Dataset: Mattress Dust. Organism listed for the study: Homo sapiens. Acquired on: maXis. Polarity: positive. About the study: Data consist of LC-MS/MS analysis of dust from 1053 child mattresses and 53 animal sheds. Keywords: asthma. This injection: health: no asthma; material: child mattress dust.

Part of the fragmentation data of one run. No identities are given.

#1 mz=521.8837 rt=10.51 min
"117.090","64" "173.153","100" "371.243","50" "429.276","69"
"505.335","54"

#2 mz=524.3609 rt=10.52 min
"173.153","5" "371.238","2" "524.360","100"

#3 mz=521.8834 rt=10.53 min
"173.154","100"

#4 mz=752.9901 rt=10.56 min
"133.085","13" "177.111","11" "188.100","5" "421.235","7"
"752.988","100"

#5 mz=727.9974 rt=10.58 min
"133.088","100" "144.078","67" "166.089","93" "177.112","83"
"178.117","35" "188.101","42" "210.118","34" "221.142","44"
"289.164","35" "333.191","71" "377.214","46"

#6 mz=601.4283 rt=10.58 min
"161.061","4" "165.058","4" "189.055","11" "601.426","100"

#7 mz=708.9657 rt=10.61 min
"133.087","15" "144.079","8" "166.091","9" "177.112","6"
"333.192","6" "377.215","7" "708.964","100"

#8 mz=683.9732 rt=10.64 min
"117.096","30" "133.086","89" "144.078","86" "166.090","59"
"177.113","100" "188.100","27" "232.132","24" "311.295","52"
"377.216","31"

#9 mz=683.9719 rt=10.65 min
"117.091","22" "133.087","63" "144.077","97" "166.091","35"
"177.115","53" "178.114","23" "188.104","30" "210.113","25"
"221.138","51" "232.132","33" "311.295","100" "312.296","35"
"333.189","29" "377.214","35" "427.302","29" "455.333","22"

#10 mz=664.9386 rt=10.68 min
"133.087","8" "144.078","10" "166.093","5" "177.112","5"
"377.216","8" "485.380","5" "661.480","6" "662.468","4"
"664.938","100"

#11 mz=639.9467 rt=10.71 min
"133.088","73" "144.077","65" "166.090","48" "177.114","100"
"221.140","35" "287.147","30" "311.294","39" "312.300","34"
"377.219","41" "421.242","41" "469.346","29"

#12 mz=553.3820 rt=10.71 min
"173.155","4" "371.246","3" "553.383","100"

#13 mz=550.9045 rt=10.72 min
"117.094","48" "173.154","100"

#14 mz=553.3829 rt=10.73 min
"173.156","4" "273.176","2" "369.266","2" "553.381","100"

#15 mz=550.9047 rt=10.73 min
"173.155","100" "311.295","35" "369.262","40" "429.276","29"

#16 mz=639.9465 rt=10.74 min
"133.088","100" "144.078","96" "166.089","38" "177.113","45"
"333.188","45"

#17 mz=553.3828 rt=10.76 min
"173.155","3" "231.192","1" "371.240","1" "389.246","1"
"429.288","1" "553.382","100"

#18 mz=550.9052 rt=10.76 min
"115.112","40" "117.091","27" "173.154","100" "175.135","35"
"311.228","25" "311.292","59" "312.294","55" "429.283","48"

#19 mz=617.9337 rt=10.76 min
"133.086","58" "144.077","40" "166.089","27" "177.112","66"
"188.102","24" "377.217","47" "421.243","21" "615.444","100"

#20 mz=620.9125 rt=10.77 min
"133.086","14" "620.913","100"

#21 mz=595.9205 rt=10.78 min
"133.087","74" "144.078","100" "155.101","47" "166.092","37"
"177.115","95" "188.102","30" "221.139","54" "333.189","52"
"377.213","42"

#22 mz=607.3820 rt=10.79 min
"487.362","100" "488.363","27" "489.364","7" "529.405","12"
"607.382","42"

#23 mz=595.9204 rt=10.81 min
"133.085","76" "144.076","100" "177.113","81" "377.215","42"

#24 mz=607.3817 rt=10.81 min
"487.360","100" "488.364","23" "489.365","5" "529.407","6"
"607.383","27"

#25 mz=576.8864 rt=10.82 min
"144.077","6" "166.091","5" "177.115","9" "377.211","6"
"569.307","6" "576.887","100"

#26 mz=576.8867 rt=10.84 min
"144.080","10" "177.114","7" "576.886","100"

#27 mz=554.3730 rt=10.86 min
"121.030","3" "133.086","9" "144.079","9" "165.055","12"
"166.091","4" "177.110","6" "333.189","5" "525.286","4"
"554.375","100"

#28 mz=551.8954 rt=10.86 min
"133.087","100" "144.077","77" "177.114","80" "221.139","32"
"333.193","46" "377.212","38" "421.245","35" "463.254","27"
"485.346","40" "525.290","35"

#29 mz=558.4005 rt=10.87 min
"121.029","18" "133.088","5" "165.056","100" "166.056","11"
"443.334","6" "554.870","6" "555.380","7"

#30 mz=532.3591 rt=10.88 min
"133.086","5" "144.078","11" "166.090","5" "177.112","6"
"188.104","4" "333.192","4" "377.212","5" "395.212","6"
"525.293","9" "532.359","100"

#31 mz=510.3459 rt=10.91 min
"133.087","8" "134.091","6" "165.053","7" "177.114","9"
"270.313","6" "377.211","6" "481.252","8" "510.345","100"

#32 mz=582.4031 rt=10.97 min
"173.154","2" "582.402","100"

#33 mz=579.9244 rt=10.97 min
"115.111","43" "173.155","100" "369.261","79" "429.284","41"

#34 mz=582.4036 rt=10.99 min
"173.154","4" "582.403","100"

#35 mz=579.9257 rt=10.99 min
"115.113","44" "117.092","42" "173.153","100" "185.134","27"
"231.195","24" "311.227","26" "371.241","40" "387.275","21"
"429.278","29" "563.374","29"

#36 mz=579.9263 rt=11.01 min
"115.112","25" "117.091","25" "173.154","100" "174.158","14"
"185.134","14" "231.194","21" "233.175","11" "311.219","14"
"369.261","11" "371.241","17" "387.271","15" "389.252","12"
"427.301","17" "429.287","22" "503.358","12" "505.338","12"
"564.391","11"

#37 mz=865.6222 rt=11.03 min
"355.284","2" "865.622","100"

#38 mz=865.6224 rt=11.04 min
"177.113","2" "865.623","100"

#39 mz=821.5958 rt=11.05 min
"133.083","2" "821.596","100"

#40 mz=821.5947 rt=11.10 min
"821.595","100"

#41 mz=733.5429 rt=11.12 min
"731.525","11" "733.543","100"

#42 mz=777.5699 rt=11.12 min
"184.075","2" "775.542","1" "777.569","100"

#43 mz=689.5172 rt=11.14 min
"687.502","33" "689.517","100"

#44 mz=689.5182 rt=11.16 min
"687.502","24" "689.518","100"

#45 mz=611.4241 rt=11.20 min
"173.154","5" "227.201","9" "255.233","7" "283.264","7"
"284.267","3" "611.425","100"

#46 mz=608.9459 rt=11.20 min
"115.116","73" "117.091","56" "173.156","100" "227.200","43"
"255.229","44" "371.242","51"

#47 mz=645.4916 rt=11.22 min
"643.475","34" "645.492","100"

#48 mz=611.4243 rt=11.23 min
"173.154","3" "174.164","1" "227.201","3" "231.197","1"
"255.231","2" "283.264","2" "311.295","2" "312.301","1"
"371.244","1" "427.302","1" "485.343","1" "611.424","100"

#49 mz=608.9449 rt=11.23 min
"115.112","28" "173.154","100" "231.195","36" "283.259","18"
"371.238","18" "387.269","17" "429.286","19"

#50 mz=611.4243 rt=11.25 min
"115.112","2" "117.090","1" "173.155","3" "174.155","1"
"185.135","1" "227.201","1" "255.232","1" "283.265","1"
"311.230","1" "311.295","1" "369.264","1" "543.376","1"
"611.424","100"

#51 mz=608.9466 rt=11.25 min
"115.113","23" "117.091","34" "173.154","100" "174.157","13"
"175.135","12" "185.134","16" "214.159","23" "231.195","37"
"311.220","12" "369.262","20" "371.240","11" "387.272","11"
"389.258","10" "429.286","13" "430.282","11" "445.309","14"
"487.321","12" "503.353","10"

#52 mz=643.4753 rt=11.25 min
"133.086","2" "227.198","3" "228.202","2" "229.202","2"
"611.423","3" "643.476","100"

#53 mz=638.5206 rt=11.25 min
"171.139","28" "172.141","7" "227.202","100" "228.203","19"
"229.208","3" "638.520","4"

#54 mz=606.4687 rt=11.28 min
"115.113","24" "117.091","30" "173.154","100" "174.156","9"
"175.135","11" "231.198","18" "232.198","8" "233.174","8"
"311.224","12" "369.261","13" "371.239","16" "387.271","8"
"427.301","9" "429.279","19" "485.343","9" "563.371","7"
"601.427","9" "603.469","14"

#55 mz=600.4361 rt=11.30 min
"115.113","38" "117.092","28" "173.155","100" "174.157","19"
"231.195","29" "255.156","12" "311.218","25" "369.264","16"
"371.239","17" "387.269","15" "399.273","9" "427.305","18"
"429.280","22" "445.315","13" "485.342","15" "487.323","12"
"503.357","10" "543.390","17"

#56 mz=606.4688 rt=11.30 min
"115.112","17" "117.091","27" "173.154","100" "174.159","11"
"175.133","11" "185.133","12" "231.195","22" "233.178","18"
"311.221","13" "331.209","7" "369.268","23" "371.239","19"
"427.304","11" "429.282","12" "485.344","9" "487.323","11"
"563.374","8" "604.424","8"

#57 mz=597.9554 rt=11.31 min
"115.112","18" "117.092","31" "171.139","7" "173.155","46"
"174.160","6" "175.134","11" "227.201","100" "228.204","57"
"231.197","8" "311.220","7" "369.261","10" "371.238","12"
"387.274","6" "429.282","11" "445.317","6" "485.342","8"
"487.325","11" "543.384","9"

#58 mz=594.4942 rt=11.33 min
"171.139","22" "172.144","3" "173.156","4" "227.202","100"
"228.205","16"

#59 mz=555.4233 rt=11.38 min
"227.203","1" "228.202","1" "355.248","2" "555.424","100"

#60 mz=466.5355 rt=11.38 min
"298.347","5" "466.535","100"

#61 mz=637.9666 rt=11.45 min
"115.114","10" "173.155","24" "185.136","12" "227.201","15"
"231.194","12" "369.261","12" "515.393","100" "516.396","55"
"517.399","14" "635.417","32" "636.409","21"

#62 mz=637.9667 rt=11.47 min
"115.112","10" "117.091","12" "173.154","38" "174.159","5"
"185.136","15" "199.170","8" "227.198","8" "231.194","10"
"283.267","5" "311.219","7" "339.326","5" "371.243","10"
"429.283","8" "515.392","100" "516.392","35" "517.401","10"
"635.410","28" "636.418","20"

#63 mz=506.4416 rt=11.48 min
"171.139","11" "227.201","100" "228.205","19"

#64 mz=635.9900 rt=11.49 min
"115.112","18" "117.092","17" "173.154","58" "175.132","8"
"185.136","11" "199.169","7" "231.195","10" "233.177","9"
"313.195","6" "369.259","8" "371.246","10" "429.286","9"
"445.313","8" "487.329","7" "503.357","6" "515.392","100"
"516.395","59" "621.420","10"

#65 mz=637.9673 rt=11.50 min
"115.112","67" "117.091","44" "173.155","100" "174.154","16"
"185.133","15" "231.196","36" "255.158","15" "311.220","28"
"369.261","14" "371.240","19" "387.275","22" "429.283","25"
"445.317","18" "515.393","97" "516.393","36" "517.392","15"
"635.411","48" "636.415","31"

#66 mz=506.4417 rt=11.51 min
"171.139","44" "172.140","5" "227.201","100" "228.204","15"

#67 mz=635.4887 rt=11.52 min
"115.113","30" "117.091","15" "173.154","100" "174.155","9"
"175.135","12" "185.136","11" "214.161","7" "231.196","33"
"233.173","14" "289.237","16" "311.219","12" "369.262","15"
"371.241","20" "427.296","7" "429.282","13" "485.342","7"
"487.325","7" "515.390","16"

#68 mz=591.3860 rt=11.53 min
"227.200","4" "471.365","100" "472.368","33" "473.369","10"
"591.387","24"

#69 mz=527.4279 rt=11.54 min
"227.201","9" "228.207","5" "525.409","8" "527.429","100"

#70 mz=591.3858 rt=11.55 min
"471.364","100" "472.368","31" "473.372","4" "589.433","3"
"591.386","24"

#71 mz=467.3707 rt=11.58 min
"466.534","13" "467.370","100" "467.536","8"

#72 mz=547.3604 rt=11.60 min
"427.340","100" "428.343","31" "429.346","6" "547.360","17"

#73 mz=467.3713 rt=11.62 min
"466.534","12" "467.371","100" "467.540","4"

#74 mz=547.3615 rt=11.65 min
"427.340","100" "428.342","24" "429.345","7"
